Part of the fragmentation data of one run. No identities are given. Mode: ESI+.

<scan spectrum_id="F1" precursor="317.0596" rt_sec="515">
<masses>317.0631 304.0455 303.0455 302.0415 301.0356 274.0514</masses>
<heights>512 31 139 1000 46 48</heights>
</scan>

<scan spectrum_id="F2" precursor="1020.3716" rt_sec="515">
<masses>877.4266 877.3193 876.3135 875.3271 874.3278 712.2831 552.2406 551.2469 550.2441 460.2136 325.0902</masses>
<heights>31 30 137 539 860 37 102 346 1000 34 54</heights>
</scan>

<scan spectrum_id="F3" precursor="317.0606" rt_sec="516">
<masses>303.0449 302.0422 301.0353</masses>
<heights>157 1000 32</heights>
</scan>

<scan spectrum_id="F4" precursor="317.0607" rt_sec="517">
<masses>304.0474 303.0456 302.0424 301.0369</masses>
<heights>30 182 1000 48</heights>
</scan>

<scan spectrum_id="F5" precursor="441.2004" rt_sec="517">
<masses>441.1978 414.1906 387.1640 307.1389 241.0932 220.0971 196.1051 195.1019 178.0950 177.0909 160.0836 159.0804 149.0977 133.0998 131.0857 122.0663 121.0645 97.0635 93.0699 91.0534 85.0634 77.0376</masses>
<heights>49 56 46 112 43 104 38 217 46 311 30 205 138 65 95 70 1000 37 34 42 202 46</heights>
</scan>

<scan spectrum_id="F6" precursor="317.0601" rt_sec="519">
<masses>303.0451 302.0415 301.0340</masses>
<heights>173 1000 37</heights>
</scan>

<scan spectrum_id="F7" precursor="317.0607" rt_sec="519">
<masses>303.0444 302.0423 301.0352</masses>
<heights>163 1000 41</heights>
</scan>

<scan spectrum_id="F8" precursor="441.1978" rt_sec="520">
<masses>441.2010 307.1433 220.0962 196.1041 195.1022 178.0941 177.0906 159.0802 149.0968 133.0999 131.0876 122.0689 121.0644 97.0658 85.0642</masses>
<heights>83 34 89 40 260 62 322 167 98 60 98 76 1000 33 175</heights>
</scan>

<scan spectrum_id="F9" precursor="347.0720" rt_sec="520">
<masses>305.0562 288.0603 287.0566 260.0701 259.0602 241.0468 232.0680 231.0668 227.1348 203.0672 195.0928 195.0281 184.0337 167.0331 154.0214 153.0187 149.0241 123.0494</masses>
<heights>85 61 290 127 773 65 73 292 48 55 111 205 56 117 128 1000 292 86</heights>
</scan>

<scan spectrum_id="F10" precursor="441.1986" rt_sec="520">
<masses>307.1468 220.0951 195.1026 178.0905 177.0900 159.0814 149.0948 131.0844 122.0694 121.0653 85.0647</masses>
<heights>34 74 168 48 246 128 69 64 86 1000 117</heights>
</scan>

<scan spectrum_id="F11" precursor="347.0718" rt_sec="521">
<masses>305.0671 289.0465 288.0509 287.0570 260.0671 259.0593 241.0908 241.0451 232.0656 231.0647 203.0394 195.1033 195.0316 179.0288 167.0387 161.0189 154.0203 153.0195 150.0247 149.0227 131.0775 123.0448</masses>
<heights>64 33 33 391 137 964 33 47 102 628 76 65 102 100 51 35 78 1000 103 421 40 111</heights>
</scan>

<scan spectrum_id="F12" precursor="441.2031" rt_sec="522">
<masses>441.2086 307.1445 220.0959 195.1039 178.0899 177.0910 159.0786 149.0966 133.1005 131.0858 122.0678 121.0643 93.0677 85.0643</masses>
<heights>73 33 77 122 30 139 97 60 39 45 64 1000 32 107</heights>
</scan>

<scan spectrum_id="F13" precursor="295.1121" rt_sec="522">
<masses>231.1008 213.0916 199.0739 185.0956 177.0908 171.0817 161.0923 159.0786 149.0947 147.0798 145.1028 142.0780 131.0849 121.0669 119.0857 105.0686 98.0304 97.0284 95.0490 93.0682 91.0542 85.0638</masses>
<heights>246 267 221 342 353 240 351 236 395 893 269 189 443 226 460 417 193 1000 197 403 422 209</heights>
</scan>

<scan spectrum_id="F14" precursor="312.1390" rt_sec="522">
<masses>277.1089 259.0939 231.1018 213.0895 195.1017 185.0940 177.0899 161.0960 159.0802 149.0982 147.0810 145.1025 143.0869 133.1004 131.0865 121.0650 119.0835 105.0700 97.0293 95.0495 91.0554 85.0641</masses>
<heights>205 321 342 287 400 365 1000 226 732 457 619 215 200 316 809 221 324 235 895 226 207 524</heights>
</scan>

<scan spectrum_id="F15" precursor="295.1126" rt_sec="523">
<masses>231.1027 213.0885 185.0966 177.0887 173.0959 171.0779 161.0962 159.0777 149.0957 147.0804 145.1016 143.0861 135.0808 133.1010 131.0842 121.0637 119.0856 107.0840 105.0691 97.0284 93.0700 91.0545</masses>
<heights>225 252 372 324 192 272 255 281 247 917 283 207 220 191 464 315 614 190 353 1000 387 521</heights>
</scan>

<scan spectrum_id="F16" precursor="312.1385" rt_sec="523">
<masses>277.1060 259.0958 241.0843 231.1016 217.0866 213.0902 195.1007 185.0983 177.0914 161.0954 159.0796 149.0968 147.0808 133.1011 131.0853 121.0652 119.0844 105.0688 97.0285 95.0484 91.0544 85.0643</masses>
<heights>275 284 230 308 222 437 318 287 1000 226 711 617 695 378 812 188 389 208 784 214 253 366</heights>
</scan>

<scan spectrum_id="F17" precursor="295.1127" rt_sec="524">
<masses>231.1029 213.0901 189.0896 185.0957 177.0920 171.0790 161.0975 159.0811 157.1002 149.0947 147.0795 131.0857 121.0661 119.0851 113.0222 107.0846 105.0693 97.0283 95.0482 93.0702 91.0539 69.0327</masses>
<heights>165 243 150 355 231 266 287 243 172 211 845 322 178 431 145 185 271 1000 149 184 431 190</heights>
</scan>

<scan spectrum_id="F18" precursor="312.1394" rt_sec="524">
<masses>277.1053 259.0944 241.0858 231.0996 213.0914 195.0999 185.0959 177.0910 161.0956 159.0799 149.0953 147.0801 145.1015 133.1009 131.0850 121.0641 119.0856 97.0281 93.0689 91.0532 85.0638 69.0326</masses>
<heights>306 375 283 367 374 356 256 967 239 849 672 669 199 337 814 238 313 1000 208 312 479 214</heights>
</scan>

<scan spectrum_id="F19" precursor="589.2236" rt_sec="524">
<masses>589.2263 571.2128 391.1382 323.1108 296.1221 295.1170 278.1119 277.1068 260.1013 259.0974 249.1118 241.0859 231.1018 221.1180 213.0930 203.1097 196.1058 195.1020 177.0901 163.0750 159.0815 85.0661</masses>
<heights>50 66 74 92 175 1000 146 893 66 361 192 108 168 90 56 45 43 425 146 43 44 68</heights>
</scan>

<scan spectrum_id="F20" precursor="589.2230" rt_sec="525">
<masses>571.2166 391.1395 323.1132 296.1202 295.1182 278.1093 277.1075 260.1007 259.0962 249.1120 241.0866 231.1016 221.1163 213.0921 203.1065 196.1059 195.1015 183.0648 177.0907 159.0800 97.0275 85.0645</masses>
<heights>54 70 105 151 972 142 1000 55 404 274 96 168 84 61 49 58 467 61 144 65 49 103</heights>
</scan>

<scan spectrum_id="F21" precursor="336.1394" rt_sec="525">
<masses>221.1165 203.1077 195.1021 185.0923 178.0955 177.0908 175.1115 159.0800 157.1004 149.0959 147.0798 142.0504 133.1000 131.0844 123.0802 121.0989 119.0873 105.0701 99.0435 97.0290 85.0643 84.0438</masses>
<heights>378 650 389 183 152 1000 170 693 99 601 175 271 306 681 109 124 106 125 100 292 488 96</heights>
</scan>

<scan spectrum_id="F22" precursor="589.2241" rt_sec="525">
<masses>571.2142 391.1385 323.1103 296.1195 295.1173 278.1093 277.1068 260.0999 259.0962 249.1118 241.0861 231.1019 221.1172 213.0918 203.1051 196.1044 195.1014 183.0656 177.0905 159.0789 149.0961 85.0641</masses>
<heights>52 61 96 128 1000 136 920 65 377 251 94 151 83 50 43 51 400 43 166 41 42 111</heights>
</scan>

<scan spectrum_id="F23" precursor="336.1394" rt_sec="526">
<masses>221.1172 203.1060 195.1006 185.0939 178.0949 177.0900 175.1122 165.0912 160.0836 159.0801 149.0959 147.0801 142.0486 133.1003 131.0863 121.1002 119.0851 109.1011 105.0688 97.0639 97.0286 85.0636</masses>
<heights>344 627 415 157 128 1000 117 98 109 714 544 181 286 308 531 128 98 97 123 112 270 447</heights>
</scan>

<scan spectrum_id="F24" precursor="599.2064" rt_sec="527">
<masses>599.2091 583.2043 582.2038 581.1996 564.1948 563.1908 433.0977 415.0993 397.0872 379.0931 361.0739 337.0683 314.0696 313.0706 295.0553 271.0570 150.0976 149.0955 147.0791 121.1022 93.0691</masses>
<heights>83 61 314 1000 93 234 31 46 33 32 43 55 119 670 74 58 121 678 41 48 56</heights>
</scan>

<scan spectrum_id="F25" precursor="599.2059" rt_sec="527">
<masses>599.2057 583.2072 582.2053 581.2030 564.1940 563.1882 415.1040 379.0818 337.0718 314.0775 313.0708 295.0605 271.0612 150.0989 149.0950</masses>
<heights>81 89 341 1000 66 164 48 35 53 119 566 62 50 53 693</heights>
</scan>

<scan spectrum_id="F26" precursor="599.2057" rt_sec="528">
<masses>599.2136 583.2073 582.2054 581.1992 564.1934 563.1855 545.1964 415.0993 337.0824 314.0789 313.0722 295.0629 150.0972 149.0958 121.0978 93.0698</masses>
<heights>55 65 251 1000 67 216 36 72 30 113 506 54 76 496 44 37</heights>
</scan>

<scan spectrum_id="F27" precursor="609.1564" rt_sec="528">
<masses>609.1559 589.2614 589.2148 433.1271 317.1058 315.0505 314.0713 313.1313 313.0742 312.1426 305.1370 296.1214 295.1167 277.1046 273.1039 271.0569 265.1124 259.0961 196.1024 195.1012 178.0560 177.0542</masses>
<heights>327 121 153 92 220 123 91 483 482 127 223 335 912 203 119 148 90 118 205 656 258 1000</heights>
</scan>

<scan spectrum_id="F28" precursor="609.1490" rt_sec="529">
<masses>609.1571 590.2410 589.2499 317.1393 317.0960 315.0515 314.0851 313.2065 313.1289 313.0708 312.1442 296.1199 295.1181 277.1065 271.0524 260.1040 259.0944 196.1061 195.1024 178.0553 177.0549 159.1203</masses>
<heights>226 69 89 89 172 79 64 110 315 283 111 180 537 245 93 58 87 114 429 68 1000 72</heights>
</scan>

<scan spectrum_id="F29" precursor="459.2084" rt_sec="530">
<masses>442.2046 441.2034 433.2060 432.2010 277.1145 249.1162 220.0929 195.1009 191.1077 178.0918 177.0915 159.0789 149.0945 137.1016 133.0970 131.0863 122.0750 121.1036 121.0668 97.0874 97.0344 85.0647</masses>
<heights>84 175 181 500 74 69 92 1000 72 227 640 177 128 72 115 259 92 94 501 62 93 309</heights>
</scan>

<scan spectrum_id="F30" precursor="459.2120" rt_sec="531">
<masses>441.1954 433.2052 432.2009 414.1915 294.1284 238.1043 220.0942 197.1431 196.1039 195.1005 178.0895 177.0941 160.0827 159.0852 149.0965 133.1046 131.0834 121.0637 97.0792 86.0663 85.0647 81.0677</masses>
<heights>179 161 715 72 66 71 112 60 199 1000 245 584 79 235 196 56 81 414 55 68 435 51</heights>
</scan>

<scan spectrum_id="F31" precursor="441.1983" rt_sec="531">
<masses>266.0446 196.1037 195.1003 194.0835 177.0902 160.0831 159.0787 149.0963 133.0995 131.0849 122.0710 121.1046 121.0648 99.0451 97.0620 97.0257 85.0642 81.0701</masses>
<heights>45 59 965 71 1000 95 546 453 101 274 86 71 415 59 56 45 548 107</heights>
</scan>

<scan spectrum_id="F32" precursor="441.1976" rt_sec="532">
<masses>297.0887 220.1053 196.1039 195.1019 178.0958 177.0919 160.0836 159.0811 149.0958 133.0990 131.0864 122.0699 121.1024 121.0647 105.0696 99.0424 97.0670 97.0241 93.0683 85.0644 81.0693 75.0454</masses>
<heights>45 88 111 786 131 1000 77 563 375 170 220 56 86 543 47 63 69 52 43 501 46 48</heights>
</scan>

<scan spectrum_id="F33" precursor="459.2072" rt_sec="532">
<masses>442.2109 441.2017 434.2111 433.2057 432.3450 432.2026 414.1949 345.2020 238.1068 220.0970 196.1108 195.1013 180.1043 178.0880 177.0918 159.0809 150.0943 149.0966 133.1027 131.0891 121.0648 85.0659</masses>
<heights>67 120 42 134 43 556 55 38 35 112 63 1000 48 274 483 213 39 139 35 104 251 189</heights>
</scan>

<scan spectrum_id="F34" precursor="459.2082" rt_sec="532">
<masses>442.1966 441.1946 433.2057 432.1989 414.1916 220.0966 196.1042 195.1831 195.1015 180.1011 179.0872 178.0868 177.0882 159.0801 150.0968 149.0967 147.0409 133.1024 131.0854 121.0643 99.0453 85.0641</masses>
<heights>36 88 189 723 68 96 170 39 1000 63 43 207 534 289 36 122 33 72 119 290 35 509</heights>
</scan>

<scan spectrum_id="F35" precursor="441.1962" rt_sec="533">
<masses>241.0993 220.1062 196.1054 195.1026 178.0923 177.0907 160.0834 159.0810 150.0956 149.0959 133.0973 132.0886 131.0841 122.0683 121.0647 99.0435 97.0590 97.0296 91.0538 85.0650 81.0701 69.0297</masses>
<heights>39 127 72 683 129 1000 77 427 64 340 65 34 285 51 304 36 35 59 42 401 48 35</heights>
</scan>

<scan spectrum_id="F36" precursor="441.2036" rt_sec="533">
<masses>259.1533 220.0968 197.1227 196.1062 195.1026 178.0901 177.0910 160.0840 159.0831 149.0957 135.0723 133.0961 131.0832 121.0663 115.0422 107.0871 105.0698 99.0452 97.0670 97.0258 91.0574 85.0646</masses>
<heights>33 40 41 77 572 144 1000 36 398 231 33 130 186 394 42 35 67 36 43 68 48 356</heights>
</scan>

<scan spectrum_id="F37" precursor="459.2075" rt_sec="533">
<masses>441.2637 441.1913 434.2042 433.2000 432.2018 414.2058 238.1104 221.1040 220.0934 196.1033 195.1016 180.0970 178.0842 177.0907 159.0798 150.0924 149.0949 133.0993 131.0882 121.0637 86.0679 85.0638</masses>
<heights>47 162 46 177 585 43 42 50 135 130 1000 86 267 464 165 68 158 94 57 208 37 337</heights>
</scan>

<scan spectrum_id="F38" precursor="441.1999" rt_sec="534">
<masses>247.1101 243.0998 220.0958 196.1025 195.1008 178.0938 177.0919 160.0833 159.1177 159.0784 150.0979 149.0970 148.0950 133.1269 133.0991 132.0851 131.0841 121.0632 105.0716 97.0299 91.0600 85.0643</masses>
<heights>56 54 56 118 823 125 1000 86 64 418 44 319 64 79 137 44 268 417 56 68 65 407</heights>
</scan>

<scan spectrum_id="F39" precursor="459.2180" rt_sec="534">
<masses>441.1949 433.2090 432.2021 414.2012 298.1462 225.8364 220.0955 196.1035 195.1016 178.0907 177.0889 159.0809 150.0956 149.0962 131.0840 129.0683 122.0701 121.0634 105.1262 97.0224 91.0548 85.0651</masses>
<heights>161 171 823 48 53 68 95 114 1000 291 566 250 44 227 152 47 56 403 51 72 51 432</heights>
</scan>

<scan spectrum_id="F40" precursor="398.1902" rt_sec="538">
<masses>380.1801 260.1213 204.1038 196.1077 195.1024 178.0951 177.0905 167.1064 160.0837 159.0781 150.0995 149.0948 135.0716 133.0992 131.0854 121.0670 99.0465 97.0263 91.0530 85.0649 83.0502 79.0524</masses>
<heights>134 65 109 95 583 130 1000 52 82 448 88 551 79 127 408 202 53 84 49 600 68 82</heights>
</scan>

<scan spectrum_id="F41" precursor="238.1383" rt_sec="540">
<masses>185.0942 175.1095 161.0911 157.1007 142.0778 129.0666 123.0902 121.0635 119.0845 111.0429 110.0690 109.0647 105.0706 97.0290 95.0877 95.0498 94.0791 93.0674 91.0515 81.0694 79.0549 67.0546</masses>
<heights>90 127 86 275 386 202 102 96 133 129 82 1000 639 487 86 101 82 206 295 973 150 83</heights>
</scan>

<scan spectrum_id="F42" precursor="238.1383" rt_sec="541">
<masses>185.0959 175.1136 157.0989 147.0809 143.0813 142.0773 141.0686 129.0699 123.0793 121.0644 119.0865 111.0439 109.0652 105.0697 97.0293 95.0490 93.0715 91.0548 81.0696 79.0526 77.0382 67.0563</masses>
<heights>120 146 212 97 90 385 102 206 88 89 152 109 1000 460 281 118 189 183 989 191 138 86</heights>
</scan>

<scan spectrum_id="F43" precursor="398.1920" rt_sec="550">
<masses>380.1803 204.1010 196.1169 195.1013 178.0954 177.0900 160.0823 159.0803 153.0118 150.0969 149.0963 134.1014 133.0991 131.0842 125.0543 121.0650 105.0719 97.0635 97.0276 85.0645 83.0454 81.0681</masses>
<heights>163 70 58 552 166 1000 70 577 54 71 264 58 310 499 58 219 56 80 91 530 58 52</heights>
</scan>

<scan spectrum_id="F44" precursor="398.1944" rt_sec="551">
<masses>381.2001 380.1905 362.1817 334.1675 228.1020 204.1002 202.0797 195.1021 178.0995 177.0924 160.0810 159.0804 150.0975 149.0951 133.1012 132.0903 131.0871 122.0724 121.0643 105.0690 97.0272 85.0636</masses>
<heights>116 256 91 90 289 105 111 673 102 1000 95 599 163 434 132 80 384 88 674 238 85 415</heights>
</scan>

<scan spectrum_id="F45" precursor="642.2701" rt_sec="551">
<masses>607.2384 590.2264 589.2388 572.2156 571.2449 553.1915 395.1331 377.1217 323.1058 319.1167 314.1207 313.1330 296.1803 295.1193 278.1182 277.1109 261.1113 253.1247 196.1106 195.1009 177.0928 85.0640</masses>
<heights>96 153 227 86 135 80 127 86 78 82 131 288 60 132 73 111 64 90 111 1000 141 122</heights>
</scan>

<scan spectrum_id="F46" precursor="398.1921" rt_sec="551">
<masses>381.1915 380.1820 363.1697 362.1713 334.1668 286.1401 260.1268 242.1172 229.1009 228.1032 202.0856 195.1002 178.0946 177.0908 159.0803 150.0970 149.0960 133.0989 131.0867 121.0640 99.0424 85.0646</masses>
<heights>120 236 74 278 93 79 85 68 77 558 179 301 79 576 311 71 200 77 199 1000 72 160</heights>
</scan>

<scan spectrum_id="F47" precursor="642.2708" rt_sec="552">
<masses>590.2312 589.3039 589.2305 571.2558 571.2091 419.1547 395.1261 377.1248 323.1283 313.1832 313.1310 296.1185 295.1198 279.1208 277.1126 253.1062 249.1134 196.0990 195.1015 177.0905 149.1010 85.0647</masses>
<heights>129 102 370 114 166 53 219 108 70 82 284 53 144 69 128 52 147 112 1000 108 55 75</heights>
</scan>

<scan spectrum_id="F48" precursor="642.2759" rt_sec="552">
<masses>642.2750 590.2195 589.2210 571.2178 553.1838 413.2028 396.1731 396.1328 395.1353 377.1242 331.1258 323.1147 313.1268 295.1223 277.1029 253.1030 249.1097 196.1397 196.1034 195.1016 177.0895 85.0660</masses>
<heights>179 95 318 74 54 54 56 55 140 50 68 75 323 115 109 58 55 52 177 1000 108 130</heights>
</scan>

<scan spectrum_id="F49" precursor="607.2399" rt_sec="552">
<masses>589.2250 572.2481 554.2176 378.1586 323.1208 320.1444 301.1119 295.1162 277.1105 267.1338 259.0969 249.1100 231.1009 221.1149 207.1012 196.1025 195.1003 177.0912 159.0828 149.0961 97.0268 85.0653</masses>
<heights>54 65 61 69 59 66 81 125 255 54 80 58 55 77 62 94 1000 452 148 101 83 203</heights>
</scan>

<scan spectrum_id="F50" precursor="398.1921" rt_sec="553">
<masses>398.1920 381.1893 380.1865 363.1750 362.1778 334.1823 286.1408 283.1528 268.1327 242.1167 229.1039 228.1005 204.1029 202.0856 195.1017 177.0927 159.0803 149.0961 131.0864 122.0699 121.0643 85.0648</masses>
<heights>66 139 421 66 187 87 105 55 78 110 67 549 90 249 112 199 219 61 99 61 1000 90</heights>
</scan>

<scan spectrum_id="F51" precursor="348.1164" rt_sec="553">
<masses>313.0796 277.1023 269.0738 267.0744 259.0937 241.0883 231.1007 213.0954 201.0267 197.0906 196.1080 195.1016 179.0337 177.0915 169.0434 159.0802 149.0949 133.1008 121.0668 119.0816 97.0289 85.0636</masses>
<heights>71 100 95 196 82 69 64 91 127 67 68 1000 85 499 90 127 106 71 64 68 108 214</heights>
</scan>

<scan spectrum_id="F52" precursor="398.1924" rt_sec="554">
<masses>381.1868 380.1833 363.1730 362.1746 352.1860 334.1801 286.1419 242.1208 241.1079 229.1030 228.1017 216.0988 202.0851 199.1074 195.1014 177.0921 159.0815 148.0770 131.0868 122.0670 121.0652 85.0648</masses>
<heights>105 459 73 300 76 156 101 72 66 90 561 79 343 63 147 232 231 65 90 110 1000 85</heights>
</scan>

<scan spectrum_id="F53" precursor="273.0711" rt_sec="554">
<masses>271.0590 255.0654 227.0704 200.0807 199.0748 181.0613 154.0212 153.0704 153.0186 149.0231 121.0296 103.0538 91.0552</masses>
<heights>278 68 208 154 1000 33 43 51 691 493 45 65 84</heights>
</scan>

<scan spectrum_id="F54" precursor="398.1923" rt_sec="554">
<masses>381.1904 380.1854 363.1763 362.1780 334.1836 286.1432 283.1550 282.1449 268.1342 242.1212 228.1014 204.1014 202.0846 199.1099 195.1040 177.0894 159.0801 149.0968 131.0839 122.0694 121.0648 85.0648</masses>
<heights>160 480 80 298 144 109 69 63 64 102 587 111 437 87 157 240 256 85 74 119 1000 69</heights>
</scan>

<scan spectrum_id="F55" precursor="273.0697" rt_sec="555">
<masses>273.0671 271.0577 255.0669 228.0725 227.0701 200.0790 199.0749 181.0642 154.0233 153.0168 149.0238 121.0258 119.0524 103.0532 91.0556</masses>
<heights>37 191 94 36 186 147 1000 41 43 662 423 37 35 50 79</heights>
</scan>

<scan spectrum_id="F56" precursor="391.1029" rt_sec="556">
<masses>293.1461 196.1190 195.1145 168.1142 167.1051 159.0828 150.0990 149.0959 147.0864 127.0365 121.1019 111.0462 107.0839 105.0722 97.0263 93.0699 91.0527 79.0554</masses>
<heights>49 46 76 44 90 44 127 1000 61 87 314 142 55 52 163 293 67 82</heights>
</scan>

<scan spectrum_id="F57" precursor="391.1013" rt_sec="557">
<masses>313.0651 297.0588 293.1421 260.1117 225.0893 195.1051 168.1051 167.1047 150.1007 149.0974 122.1232 122.1043 121.1022 97.0305 94.0744 93.0690 81.0711 80.0604 79.0557</masses>
<heights>59 44 52 37 40 81 43 105 110 1000 64 44 235 115 38 294 53 46 85</heights>
</scan>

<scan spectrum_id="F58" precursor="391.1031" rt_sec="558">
<masses>195.0995 167.1038 150.1005 149.0964 147.0798 127.0350 121.1012 109.0290 99.0377 97.0281 93.0699 80.0580 79.0499 77.0370</masses>
<heights>81 174 56 1000 57 55 302 69 61 164 242 53 43 34</heights>
</scan>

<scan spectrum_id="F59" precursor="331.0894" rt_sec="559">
<masses>267.0790 259.0985 241.0879 231.1021 219.0399 213.0920 203.1041 201.0907 195.1000 185.0959 177.0901 169.0409 159.0786 153.0183 149.0966 131.0852 114.9974 105.0710 97.0279 95.0489 93.0687 85.0660</masses>
<heights>316 286 320 373 307 691 225 250 639 471 1000 338 766 525 388 423 236 306 785 318 240 323</heights>
</scan>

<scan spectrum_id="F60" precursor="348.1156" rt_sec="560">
<masses>313.0765 277.1025 267.0783 259.0923 241.0859 231.1022 219.0450 213.0927 203.0293 201.0354 196.1051 195.1014 178.0985 177.0914 169.0457 159.0793 149.0955 137.0610 131.0832 107.0844 97.0278 85.0637</masses>
<heights>81 79 250 201 203 101 220 84 84 148 73 1000 102 337 115 155 119 79 76 80 142 270</heights>
</scan>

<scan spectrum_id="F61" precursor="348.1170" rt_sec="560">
<masses>313.0801 295.0728 277.1009 267.0788 259.0991 231.1017 219.0422 213.0903 201.0884 201.0305 196.1014 195.1010 178.0937 177.0922 159.0793 149.0945 131.0869 121.0638 97.0287 95.0478 85.0662 81.0353</masses>
<heights>102 79 113 213 244 84 170 108 76 98 132 1000 80 284 129 146 75 79 168 87 181 71</heights>
</scan>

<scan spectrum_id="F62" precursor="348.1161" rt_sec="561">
<masses>313.0854 295.0742 277.1044 269.0763 267.0765 259.0996 249.0694 241.0889 231.1027 219.0413 201.0298 196.1086 195.1015 177.0918 169.0415 165.0917 159.0800 149.0977 131.0859 114.9942 97.0276 85.0655</masses>
<heights>140 107 78 118 252 238 94 120 78 129 117 73 1000 409 120 110 258 119 115 103 173 301</heights>
</scan>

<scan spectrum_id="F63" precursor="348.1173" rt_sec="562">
<masses>313.0851 295.0821 277.0587 269.0779 268.0791 267.0781 259.0943 241.0816 231.1020 219.0413 213.0898 201.0302 196.1077 195.1015 177.0913 169.0422 159.0802 149.0962 131.0859 114.9945 97.0278 85.0644</masses>
<heights>91 52 83 74 59 198 133 88 66 113 121 115 80 1000 469 101 156 117 74 58 80 205</heights>
</scan>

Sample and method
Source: Eremophila saligna
Acquired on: micrOTOF-Q II
Preparation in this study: Leaf material extracted (weight normalised), 50% acetonitrile extract, LC-MS/MS on micrOTOF-Q II, used for feature-based molecular networking.
Sample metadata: setting: eremean; phylogenetic clade: ag; material: leaf extract
Study: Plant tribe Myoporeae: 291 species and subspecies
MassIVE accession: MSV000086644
